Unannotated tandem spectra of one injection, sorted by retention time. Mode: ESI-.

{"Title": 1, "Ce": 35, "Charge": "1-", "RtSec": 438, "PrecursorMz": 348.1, "mz_values": [111.0, 173.1, 190.9, 192.0, 206.9, 208.0, 213.0, 245.0, 286.9, 288.8, 291.0, 302.9, 304.0, 305.1, 306.7, 328.9, 330.9], "intensity_values": [4, 3, 100, 7, 69, 3, 2, 7, 2, 7, 10, 4, 75, 6, 3, 10, 8]}

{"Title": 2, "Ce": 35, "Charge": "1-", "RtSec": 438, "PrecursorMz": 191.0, "mz_values": [110.9, 112.0, 129.0, 132.9, 172.9, 174.0], "intensity_values": [100, 5, 3, 3, 39, 3]}

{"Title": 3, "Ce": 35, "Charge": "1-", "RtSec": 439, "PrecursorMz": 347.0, "mz_values": [110.9, 133.0, 191.0, 192.0, 207.0, 288.8, 301.2, 302.0, 304.1, 306.8, 310.9, 329.0], "intensity_values": [5, 6, 100, 7, 37, 3, 3, 5, 35, 3, 3, 13]}

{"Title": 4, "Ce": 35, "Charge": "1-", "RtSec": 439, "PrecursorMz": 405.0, "mz_values": [173.0, 191.0, 192.1, 300.9, 304.1, 321.0, 322.0, 358.2, 359.2, 360.0, 361.9, 369.1, 386.7, 387.8], "intensity_values": [4, 100, 4, 2, 2, 4, 2, 3, 4, 8, 4, 4, 18, 3]}

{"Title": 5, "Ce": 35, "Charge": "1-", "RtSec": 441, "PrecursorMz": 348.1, "mz_values": [111.1, 133.1, 173.0, 191.0, 192.0, 207.0, 207.9, 244.9, 286.9, 288.9, 291.0, 302.9, 304.1, 305.0, 306.9, 310.9, 328.9, 330.2, 330.9], "intensity_values": [4, 2, 3, 100, 5, 79, 5, 3, 4, 8, 10, 5, 82, 8, 3, 3, 9, 2, 7]}

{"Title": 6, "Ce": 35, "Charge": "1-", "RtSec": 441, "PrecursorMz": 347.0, "mz_values": [110.9, 133.0, 172.9, 191.0, 192.0, 206.9, 212.9, 301.8, 304.1, 311.1, 329.0], "intensity_values": [5, 6, 4, 100, 8, 40, 3, 9, 42, 4, 14]}

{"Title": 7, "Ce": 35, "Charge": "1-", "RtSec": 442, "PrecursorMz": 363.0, "mz_values": [111.0, 132.9, 172.9, 191.0, 192.1, 259.0, 279.0, 318.9, 319.9, 326.9, 344.9, 345.8], "intensity_values": [3, 2, 2, 100, 5, 14, 2, 2, 4, 4, 8, 2]}

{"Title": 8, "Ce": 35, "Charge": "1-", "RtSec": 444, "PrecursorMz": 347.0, "mz_values": [111.0, 133.1, 173.0, 190.9, 191.9, 206.9, 274.7, 288.9, 301.0, 302.1, 302.9, 304.0, 306.9, 311.0, 329.1], "intensity_values": [5, 5, 4, 100, 6, 42, 3, 4, 3, 6, 2, 51, 3, 4, 8]}

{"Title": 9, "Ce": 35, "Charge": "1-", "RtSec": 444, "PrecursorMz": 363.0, "mz_values": [110.9, 133.0, 191.0, 191.9, 245.0, 258.9, 278.9, 318.9, 319.9, 327.0, 331.0, 344.9], "intensity_values": [3, 2, 100, 6, 3, 9, 3, 2, 5, 5, 2, 11]}

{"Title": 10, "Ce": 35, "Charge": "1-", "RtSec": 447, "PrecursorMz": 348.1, "mz_values": [111.0, 191.0, 192.1, 207.0, 208.0, 245.0, 251.1, 286.8, 288.9, 290.8, 300.9, 302.9, 304.1, 305.1, 306.8, 310.9, 329.0, 330.1, 331.0], "intensity_values": [4, 85, 5, 100, 4, 4, 2, 2, 8, 14, 2, 6, 98, 6, 5, 4, 8, 2, 7]}

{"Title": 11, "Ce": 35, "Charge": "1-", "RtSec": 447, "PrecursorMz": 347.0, "mz_values": [110.9, 132.9, 172.9, 191.1, 192.0, 207.0, 212.9, 288.8, 301.0, 301.9, 302.8, 304.0, 306.7, 311.0, 328.9], "intensity_values": [5, 6, 4, 100, 7, 63, 3, 6, 4, 4, 3, 59, 6, 4, 12]}

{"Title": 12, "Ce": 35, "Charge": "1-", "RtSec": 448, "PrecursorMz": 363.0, "mz_values": [133.1, 173.0, 190.9, 192.1, 244.9, 259.0, 278.9, 316.9, 317.9, 319.8, 327.0, 329.9, 330.8, 345.0, 346.1], "intensity_values": [2, 2, 100, 5, 4, 16, 2, 3, 3, 4, 7, 2, 2, 19, 3]}

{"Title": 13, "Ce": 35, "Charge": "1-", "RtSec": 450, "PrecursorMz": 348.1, "mz_values": [133.0, 172.9, 190.9, 192.1, 206.9, 208.0, 245.0, 250.9, 280.9, 288.9, 290.8, 300.9, 302.9, 304.0, 304.9, 306.8, 311.0, 329.0, 331.0], "intensity_values": [2, 4, 77, 5, 96, 3, 2, 2, 2, 9, 18, 3, 7, 100, 8, 6, 5, 9, 11]}

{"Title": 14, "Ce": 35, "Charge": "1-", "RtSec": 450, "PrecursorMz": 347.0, "mz_values": [110.9, 133.0, 173.0, 190.9, 192.0, 207.0, 213.1, 288.9, 291.0, 300.3, 301.1, 302.0, 303.1, 304.0, 306.7, 311.1, 328.9], "intensity_values": [3, 5, 4, 100, 10, 71, 3, 8, 3, 2, 2, 4, 5, 79, 5, 5, 13]}

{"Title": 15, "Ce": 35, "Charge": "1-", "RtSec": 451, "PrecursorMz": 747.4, "mz_values": [364.8, 397.0, 397.7, 404.9, 425.1, 526.4, 527.4, 566.7, 570.6, 572.6, 593.4, 595.9, 601.2, 611.7, 612.8, 614.0, 618.7, 647.9, 663.3, 669.7, 678.8, 680.1, 686.1, 699.9, 700.7, 701.9, 712.9, 728.8], "intensity_values": [15, 17, 14, 38, 19, 48, 49, 12, 15, 14, 35, 11, 10, 50, 43, 12, 11, 12, 21, 12, 13, 17, 27, 36, 100, 25, 16, 26]}

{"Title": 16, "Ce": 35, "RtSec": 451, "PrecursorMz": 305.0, "mz_values": [114.9, 132.9, 133.9, 206.9, 218.9, 219.9, 220.9, 221.9, 230.8, 235.9, 244.9, 245.9, 254.0, 258.8, 261.8, 272.1, 286.9, 288.0], "intensity_values": [9, 100, 5, 29, 5, 5, 35, 3, 2, 2, 36, 5, 3, 3, 2, 8, 3, 7]}

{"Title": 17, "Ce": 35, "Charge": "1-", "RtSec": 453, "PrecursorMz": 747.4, "mz_values": [378.0, 397.0, 399.1, 404.9, 526.9, 566.5, 573.8, 588.8, 595.9, 611.9, 612.7, 613.3, 613.9, 626.6, 639.9, 644.8, 657.7, 661.8, 662.8, 664.5, 666.6, 679.9, 699.9, 700.7, 702.0, 709.5, 727.5, 728.6], "intensity_values": [27, 53, 57, 83, 92, 32, 29, 38, 35, 55, 90, 49, 100, 32, 52, 30, 52, 60, 44, 47, 45, 23, 24, 65, 35, 24, 28, 27]}

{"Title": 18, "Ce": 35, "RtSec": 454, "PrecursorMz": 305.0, "mz_values": [114.9, 132.9, 134.1, 175.1, 206.9, 208.0, 218.9, 219.8, 220.9, 221.9, 244.9, 246.0, 254.1, 272.0, 287.0, 288.0], "intensity_values": [8, 100, 4, 3, 29, 4, 5, 5, 32, 4, 39, 4, 4, 5, 3, 3]}

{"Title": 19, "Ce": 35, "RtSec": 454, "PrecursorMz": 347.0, "mz_values": [110.9, 132.9, 173.0, 174.0, 190.9, 192.0, 207.0, 213.1, 218.9, 263.0, 278.8, 289.0, 290.9, 301.0, 302.0, 304.1, 306.7, 311.1, 328.9], "intensity_values": [6, 3, 4, 2, 100, 4, 77, 3, 2, 2, 3, 9, 5, 2, 3, 77, 8, 7, 12]}

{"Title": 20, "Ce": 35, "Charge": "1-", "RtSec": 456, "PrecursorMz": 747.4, "mz_values": [396.2, 397.5, 398.9, 405.1, 489.0, 526.1, 527.0, 560.7, 575.8, 589.8, 606.9, 612.0, 612.8, 616.7, 620.0, 626.8, 655.9, 657.9, 658.9, 660.0, 663.7, 674.7, 677.7, 699.8, 700.9, 701.7, 727.7, 729.3], "intensity_values": [12, 18, 46, 28, 22, 100, 25, 21, 20, 22, 14, 38, 79, 30, 21, 12, 15, 46, 19, 71, 16, 17, 13, 58, 85, 17, 13, 34]}

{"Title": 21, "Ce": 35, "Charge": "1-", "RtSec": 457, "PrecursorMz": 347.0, "mz_values": [111.0, 132.9, 173.0, 191.0, 192.0, 207.0, 288.8, 290.9, 300.1, 301.0, 301.8, 303.1, 304.1, 306.9, 310.9, 314.8, 328.8], "intensity_values": [3, 3, 5, 100, 6, 78, 8, 3, 4, 5, 2, 4, 74, 5, 8, 3, 12]}

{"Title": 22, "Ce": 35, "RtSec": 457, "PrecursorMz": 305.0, "mz_values": [115.0, 132.9, 134.0, 174.9, 207.0, 208.0, 218.8, 219.9, 220.9, 221.9, 244.9, 245.9, 254.0, 272.0, 286.6, 287.9], "intensity_values": [6, 100, 5, 2, 32, 4, 5, 3, 35, 5, 42, 5, 3, 3, 4, 5]}

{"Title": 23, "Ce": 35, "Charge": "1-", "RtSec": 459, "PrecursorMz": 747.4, "mz_values": [364.7, 376.2, 397.0, 410.7, 439.3, 526.0, 527.1, 540.1, 555.3, 566.5, 611.8, 612.8, 613.4, 639.8, 659.1, 661.3, 662.8, 664.0, 682.1, 700.1, 700.8, 701.7, 702.4, 703.5, 707.9, 710.0, 715.0, 727.9], "intensity_values": [27, 29, 99, 40, 28, 100, 52, 20, 21, 34, 36, 53, 33, 26, 80, 22, 33, 28, 19, 69, 55, 72, 49, 33, 21, 23, 45, 42]}

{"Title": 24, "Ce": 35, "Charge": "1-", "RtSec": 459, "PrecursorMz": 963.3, "mz_values": [507.0, 507.8, 525.1, 599.4, 610.1, 665.1, 668.2, 710.0, 711.1, 712.0, 727.9, 729.5, 741.8, 742.9, 753.9, 755.0, 755.7, 813.0, 828.0, 828.7, 859.1, 875.0, 880.3, 894.5, 916.3, 916.9, 917.8, 930.1], "intensity_values": [28, 8, 9, 18, 6, 7, 60, 100, 49, 6, 7, 8, 12, 9, 19, 20, 6, 6, 24, 12, 7, 7, 5, 14, 15, 8, 13, 6]}

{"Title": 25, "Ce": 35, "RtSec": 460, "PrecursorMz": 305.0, "mz_values": [115.0, 133.0, 134.0, 207.0, 208.0, 218.9, 219.9, 220.9, 221.9, 244.9, 245.9, 254.0, 258.8, 260.0, 261.9, 272.1, 286.9, 287.9], "intensity_values": [7, 100, 4, 25, 3, 5, 4, 29, 4, 40, 3, 3, 3, 3, 2, 3, 5, 3]}

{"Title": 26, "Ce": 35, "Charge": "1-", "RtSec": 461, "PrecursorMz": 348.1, "mz_values": [173.1, 190.9, 192.0, 206.9, 208.0, 245.0, 250.9, 288.9, 291.0, 302.9, 304.0, 305.1, 306.7, 310.9, 329.0, 331.0], "intensity_values": [3, 58, 4, 91, 4, 3, 2, 10, 11, 3, 100, 10, 7, 7, 7, 9]}

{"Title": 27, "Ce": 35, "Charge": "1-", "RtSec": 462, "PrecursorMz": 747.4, "mz_values": [398.3, 399.0, 425.1, 526.0, 527.0, 536.6, 566.9, 567.9, 591.3, 597.2, 609.7, 612.2, 613.5, 628.8, 640.1, 655.7, 659.8, 661.5, 669.2, 672.4, 680.6, 703.2, 705.8, 709.2, 713.7, 724.4, 727.6, 729.2], "intensity_values": [13, 10, 13, 100, 13, 9, 8, 22, 15, 23, 24, 16, 38, 9, 18, 13, 10, 11, 9, 17, 9, 15, 9, 29, 16, 9, 36, 17]}

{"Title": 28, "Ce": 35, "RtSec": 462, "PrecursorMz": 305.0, "mz_values": [114.9, 132.9, 134.0, 175.0, 206.9, 218.9, 220.0, 220.9, 221.8, 244.8, 246.0, 254.1, 259.0, 259.9, 272.2, 287.0, 288.1], "intensity_values": [9, 100, 4, 3, 26, 5, 4, 25, 3, 50, 3, 3, 4, 3, 2, 3, 3]}

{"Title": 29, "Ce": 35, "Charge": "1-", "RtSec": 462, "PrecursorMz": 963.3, "mz_values": [464.8, 507.1, 508.4, 524.8, 525.5, 598.8, 600.2, 621.9, 625.9, 668.2, 669.2, 710.1, 711.1, 727.9, 753.4, 755.0, 788.6, 813.6, 827.1, 828.1, 828.7, 872.3, 877.3, 880.0, 882.0, 903.6, 915.6, 916.9], "intensity_values": [7, 19, 20, 29, 8, 6, 9, 6, 20, 57, 31, 100, 27, 32, 5, 6, 13, 6, 9, 19, 9, 7, 8, 10, 7, 7, 20, 10]}

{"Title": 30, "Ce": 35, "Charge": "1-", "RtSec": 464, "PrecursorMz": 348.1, "mz_values": [191.1, 192.1, 206.9, 208.0, 288.9, 290.8, 301.0, 303.1, 304.0, 305.1, 306.7, 310.9, 328.9, 330.9], "intensity_values": [58, 4, 100, 7, 11, 11, 2, 7, 89, 10, 8, 7, 7, 8]}

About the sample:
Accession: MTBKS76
